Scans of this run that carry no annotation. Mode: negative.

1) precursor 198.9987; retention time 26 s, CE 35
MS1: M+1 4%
strong (>30%): 68.994 128.995
medium (5-30%): 58.992 146.986
weak (<5%): 111.080 135.044 155.107

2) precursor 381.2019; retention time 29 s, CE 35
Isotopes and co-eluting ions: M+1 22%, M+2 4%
strong (>30%): 237.124
medium (5-30%): 87.044
weak (<5%): 166.053 169.096 193.134

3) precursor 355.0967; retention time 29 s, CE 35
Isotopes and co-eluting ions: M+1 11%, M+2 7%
strong (>30%): 166.053
medium (5-30%): 79.956
weak (<5%): 61.987

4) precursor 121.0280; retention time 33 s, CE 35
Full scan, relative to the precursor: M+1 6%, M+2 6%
strong (>30%): 79.956 121.028
medium (5-30%): 65.941 93.033 94.991

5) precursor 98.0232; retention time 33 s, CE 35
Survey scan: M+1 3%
strong (>30%): 98.023
medium (5-30%): 68.994
weak (<5%): 54.948 59.012 60.992 80.114

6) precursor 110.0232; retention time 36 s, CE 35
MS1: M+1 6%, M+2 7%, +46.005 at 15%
strong (>30%): 55.673 63.527 73.799 90.827

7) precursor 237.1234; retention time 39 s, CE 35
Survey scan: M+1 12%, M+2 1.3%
strong (>30%): 166.053 237.124
medium (5-30%): 193.134
weak (<5%): 79.956

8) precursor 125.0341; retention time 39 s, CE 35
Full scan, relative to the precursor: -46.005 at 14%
strong (>30%): 74.583 86.546 118.268 125.034
medium (5-30%): 50.580 50.682 56.972 58.281 70.144 106.292

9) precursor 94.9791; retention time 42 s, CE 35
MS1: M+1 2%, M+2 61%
strong (>30%): 76.969 94.979

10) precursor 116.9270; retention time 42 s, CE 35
strong (>30%): 116.927
medium (5-30%): 60.992 73.028 99.924
weak (<5%): 50.928 71.038 71.042 72.044 72.968 99.007 100.924

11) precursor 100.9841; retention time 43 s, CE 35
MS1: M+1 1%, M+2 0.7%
strong (>30%): 56.994 60.992
medium (5-30%): 61.987
weak (<5%): 99.041

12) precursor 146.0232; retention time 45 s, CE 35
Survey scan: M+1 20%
strong (>30%): 61.987 120.065
medium (5-30%): 85.028 86.024 87.007 99.000

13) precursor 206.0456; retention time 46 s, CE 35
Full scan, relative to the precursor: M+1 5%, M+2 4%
strong (>30%): 166.053
medium (5-30%): 79.956

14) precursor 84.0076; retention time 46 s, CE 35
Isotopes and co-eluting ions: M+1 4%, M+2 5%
strong (>30%): 58.326 67.430

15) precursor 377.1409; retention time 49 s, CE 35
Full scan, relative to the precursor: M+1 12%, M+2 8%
strong (>30%): 166.053
weak (<5%): 79.956

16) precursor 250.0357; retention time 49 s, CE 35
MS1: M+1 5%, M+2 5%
strong (>30%): 166.053
weak (<5%): 79.956

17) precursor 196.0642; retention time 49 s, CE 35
strong (>30%): 196.063
medium (5-30%): 58.017 59.936 79.956 85.046 91.027 102.055 114.086 117.867 124.075 176.911

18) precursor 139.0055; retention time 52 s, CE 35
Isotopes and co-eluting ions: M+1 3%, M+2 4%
strong (>30%): 139.005
medium (5-30%): 79.956 80.964
weak (<5%): 53.981 59.945 73.028 136.989

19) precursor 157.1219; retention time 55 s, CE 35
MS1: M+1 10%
strong (>30%): 113.059 157.122
medium (5-30%): 90.970
weak (<5%): 61.018 95.048 118.050 129.054

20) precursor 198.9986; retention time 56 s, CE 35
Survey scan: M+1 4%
strong (>30%): 128.995
medium (5-30%): 58.992 68.994 146.986
weak (<5%): 59.079 135.044 151.131 155.070 155.106 190.235

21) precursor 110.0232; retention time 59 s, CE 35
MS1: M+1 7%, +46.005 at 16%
strong (>30%): 50.036 59.671 69.514 89.112 91.263 105.334

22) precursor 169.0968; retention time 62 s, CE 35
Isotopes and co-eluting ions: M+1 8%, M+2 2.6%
strong (>30%): 169.097
medium (5-30%): 71.012
weak (<5%): 52.018 66.033 71.016 77.087 82.028 126.054 140.070 140.185

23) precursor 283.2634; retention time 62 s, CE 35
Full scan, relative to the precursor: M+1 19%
strong (>30%): 283.263
weak (<5%): 166.053

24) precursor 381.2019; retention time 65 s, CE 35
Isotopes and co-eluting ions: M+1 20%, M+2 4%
strong (>30%): 237.124
medium (5-30%): 87.044
weak (<5%): 166.053 169.097 170.101 193.134 237.148

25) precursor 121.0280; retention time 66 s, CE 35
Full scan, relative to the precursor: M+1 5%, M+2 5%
strong (>30%): 121.028
medium (5-30%): 53.018 58.046 79.956 93.033 94.991

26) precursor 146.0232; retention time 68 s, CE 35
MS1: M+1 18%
strong (>30%): 61.987 120.065
medium (5-30%): 57.033 87.008 111.012 124.969

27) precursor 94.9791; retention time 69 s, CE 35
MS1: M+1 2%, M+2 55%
strong (>30%): 76.969 94.979
weak (<5%): 77.968

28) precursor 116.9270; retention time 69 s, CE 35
strong (>30%): 116.927
medium (5-30%): 60.992 73.028 99.924
weak (<5%): 59.012 72.968 88.966 99.007

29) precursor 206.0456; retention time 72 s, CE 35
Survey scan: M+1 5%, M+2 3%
strong (>30%): 166.053
medium (5-30%): 79.956

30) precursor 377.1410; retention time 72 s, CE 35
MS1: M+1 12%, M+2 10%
strong (>30%): 166.053
weak (<5%): 79.956

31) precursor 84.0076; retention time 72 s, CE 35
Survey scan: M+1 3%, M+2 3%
strong (>30%): 61.823 63.811 65.212 65.505 71.523 72.522 79.569 84.008

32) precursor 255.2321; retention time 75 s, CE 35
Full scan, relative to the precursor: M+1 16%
strong (>30%): 255.232
medium (5-30%): 166.053
weak (<5%): 61.987 168.049

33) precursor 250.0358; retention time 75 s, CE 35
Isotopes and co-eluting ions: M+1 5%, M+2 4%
strong (>30%): 166.053

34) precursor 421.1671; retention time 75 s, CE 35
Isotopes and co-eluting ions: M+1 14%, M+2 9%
strong (>30%): 166.053
weak (<5%): 79.956

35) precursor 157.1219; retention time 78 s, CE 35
strong (>30%): 157.122
medium (5-30%): 90.970 113.059
weak (<5%): 70.939 85.977 95.049 132.127

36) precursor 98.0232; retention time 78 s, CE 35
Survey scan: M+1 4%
strong (>30%): 98.023
medium (5-30%): 68.994
weak (<5%): 54.108 60.992 75.408

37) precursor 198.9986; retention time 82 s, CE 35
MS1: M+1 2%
strong (>30%): 128.995
medium (5-30%): 58.992 68.994 146.986
weak (<5%): 78.009 96.959 105.847 135.044 155.107

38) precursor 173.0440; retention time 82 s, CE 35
strong (>30%): 72.027 87.007 98.954 111.044 111.080 116.913 127.111 129.054 129.090 154.946 155.033 173.045

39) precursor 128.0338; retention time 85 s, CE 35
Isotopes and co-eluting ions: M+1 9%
strong (>30%): 58.992 128.034
medium (5-30%): 68.994 85.028
weak (<5%): 81.915 82.028

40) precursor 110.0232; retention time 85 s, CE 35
strong (>30%): 50.586 54.055 55.032 63.113 70.949 71.601 71.629 74.636 74.644

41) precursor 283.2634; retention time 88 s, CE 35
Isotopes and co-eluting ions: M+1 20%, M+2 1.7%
strong (>30%): 283.263
weak (<5%): 283.127 283.199 283.212 283.329

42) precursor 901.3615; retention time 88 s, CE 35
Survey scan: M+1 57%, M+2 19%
strong (>30%): 78.958
medium (5-30%): 571.164
weak (<5%): 148.999 409.156 479.198 509.208 901.361

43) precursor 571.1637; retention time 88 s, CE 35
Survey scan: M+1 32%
strong (>30%): 571.164
medium (5-30%): 78.958 148.999
weak (<5%): 96.968 158.924 179.010 240.966 471.114 541.153 555.134 556.141

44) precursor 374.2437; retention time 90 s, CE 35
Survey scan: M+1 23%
strong (>30%): 374.244
weak (<5%): 232.108 289.177

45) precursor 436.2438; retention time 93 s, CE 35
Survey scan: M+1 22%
strong (>30%): 374.244
medium (5-30%): 60.992

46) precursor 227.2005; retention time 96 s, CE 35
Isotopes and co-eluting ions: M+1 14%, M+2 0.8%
strong (>30%): 227.201
weak (<5%): 227.097 227.164 227.239 227.247

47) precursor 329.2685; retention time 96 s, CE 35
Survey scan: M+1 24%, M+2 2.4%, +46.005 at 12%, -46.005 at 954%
strong (>30%): 255.232

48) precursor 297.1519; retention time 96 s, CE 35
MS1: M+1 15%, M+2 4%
strong (>30%): 297.152
medium (5-30%): 183.011
weak (<5%): 59.012 78.957 184.018 216.009 253.253 254.220

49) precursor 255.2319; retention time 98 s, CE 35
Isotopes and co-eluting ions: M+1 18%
strong (>30%): 255.232
weak (<5%): 255.178

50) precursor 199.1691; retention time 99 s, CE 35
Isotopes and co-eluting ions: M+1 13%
strong (>30%): 199.169
weak (<5%): 181.159

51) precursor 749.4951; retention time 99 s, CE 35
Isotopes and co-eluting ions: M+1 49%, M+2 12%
strong (>30%): 374.244

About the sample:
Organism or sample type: Saccharomyces cerevisiae
Mass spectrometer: Thermo Q Exactive Orbitrap
Preparation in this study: Cells washed with ammonium acetate, extracted in 80% methanol at -80C, dried and reconstituted in 50% acetonitrile; HILIC (ZIC-pHILIC, pH 9.7) on Vanquish UHPLC with Q Exactive, polarity switching, full scan 70-1000.
Medium: yeast Synthetic Complete Medium
Genotype: wild type
Extract: 80% methanol
Material: yeast cells
Data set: A pathogenic role for histone H3 copper reductase activity in a yeast model of Friedreich’s Ataxia
